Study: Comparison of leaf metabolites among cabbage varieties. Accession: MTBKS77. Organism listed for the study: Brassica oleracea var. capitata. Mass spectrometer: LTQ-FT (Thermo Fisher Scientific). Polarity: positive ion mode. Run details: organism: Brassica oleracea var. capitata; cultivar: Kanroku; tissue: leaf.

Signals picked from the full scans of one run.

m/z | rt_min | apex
810.954 | 32.16 | 7.5e3
470.356 | 32.19 | 4.0e4
381.035 | 32.19 | 3.1e4
609.234 | 32.19 | 9.7e3
379.043 | 32.19 | 9.4e3
727.330 | 32.19 | 7.4e3
382.029 | 32.22 | 2.5e4
249.206 | 32.22 | 2.0e4
1119.647 | 32.22 | 1.4e4
378.049 | 32.22 | 8.4e3
223.522 | 32.25 | 8.8e3
726.377 | 32.25 | 7.8e3
610.273 | 32.32 | 2.1e4
540.928 | 32.32 | 8.0e3
610.295 | 32.35 | 1.2e4
726.504 | 32.35 | 9.1e3
811.879 | 32.35 | 7.6e3
551.351 | 32.38 | 2.7e4
495.113 | 32.38 | 1.7e4
693.448 | 32.38 | 1.1e4
343.295 | 32.41 | 4.0e4
381.035 | 32.41 | 2.8e4
810.955 | 32.41 | 9.9e3
267.236 | 32.41 | 9.8e3
315.093 | 32.44 | 1.5e4
142.097 | 32.44 | 1.1e4
381.025 | 32.44 | 8.9e3
378.017 | 32.47 | 7.0e3
1495.772 | 32.50 | 1.6e4
224.185 | 32.50 | 1.5e4
726.345 | 32.50 | 8.2e3
308.000 | 32.53 | 2.2e4
811.901 | 32.53 | 1.6e4
608.268 | 32.53 | 1.3e4
381.035 | 32.59 | 3.3e4
309.997 | 32.62 | 1.9e4
810.938 | 32.62 | 1.7e4
612.289 | 32.62 | 1.1e4
1141.659 | 32.62 | 1.1e4
1101.617 | 32.69 | 1.4e4
